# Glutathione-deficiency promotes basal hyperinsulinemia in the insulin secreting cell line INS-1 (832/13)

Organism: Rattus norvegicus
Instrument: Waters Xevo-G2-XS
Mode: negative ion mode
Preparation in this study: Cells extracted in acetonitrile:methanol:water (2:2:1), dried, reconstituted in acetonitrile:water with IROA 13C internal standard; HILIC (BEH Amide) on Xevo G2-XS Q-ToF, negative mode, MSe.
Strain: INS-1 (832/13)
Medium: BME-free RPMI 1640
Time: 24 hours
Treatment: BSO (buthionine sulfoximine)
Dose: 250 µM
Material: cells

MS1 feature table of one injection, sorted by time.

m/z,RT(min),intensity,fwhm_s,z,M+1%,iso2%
581.082,7.74,8.5e3,3,-,-,-
260.023,7.74,7.5e3,2,-,-,-
294.082,7.75,3.6e4,5,-,-,-
699.237,7.75,1.1e4,2,1,33,-
494.161,7.75,9.1e3,3,-,-,-
427.076,7.75,4.1e4,1,-,-,-
425.287,7.75,1.9e4,1,-,-,-
480.086,7.75,1.1e4,2,1,27,-
304.062,7.75,9.4e3,1,1,16,-
447.062,7.75,7.1e3,2,-,-,-
1123.037,7.76,5.1e4,2,2,120,-
749.016,7.76,9.9e3,3,-,-,-
523.044,7.76,7.6e3,2,-,-,-
512.570,7.76,5.6e3,3,2,52,-
606.074,7.76,2.5e4,14,1,19,-
748.355,7.76,1.2e4,3,3,134,-
236.901,7.76,1.2e4,2,-,-,-
292.946,7.77,1.3e4,2,-,-,-
415.990,7.77,1.1e4,3,-,-,-
339.992,7.77,9.5e3,1,-,-,-
306.998,7.77,6.8e3,3,-,-,-
383.929,7.77,2.1e4,3,-,-,-
382.945,7.77,2.0e4,2,-,-,-
708.337,7.77,1.4e4,2,-,-,-
328.924,7.77,1.3e4,3,-,-,-
481.206,7.77,9.9e3,2,-,-,-
708.086,7.77,9.2e3,3,2,110,-
994.940,7.77,8.3e3,2,2,110,-
381.984,7.77,8.1e3,2,-,-,-
218.945,7.78,2.8e4,4,-,-,-
625.934,7.78,1.3e4,5,-,-,-
639.801,7.78,1.1e4,3,-,-,-
341.918,7.78,9.9e3,3,-,-,-
454.976,7.78,9.8e3,3,1,14,-
573.964,7.78,6.7e3,4,1,27,18
336.927,7.78,6.2e3,3,-,-,-
399.925,7.78,6.0e3,3,-,-,-
708.839,7.78,5.6e3,2,-,-,-
263.475,7.78,5.2e4,4,2,23,-
201.025,7.78,2.8e4,6,1,18,16
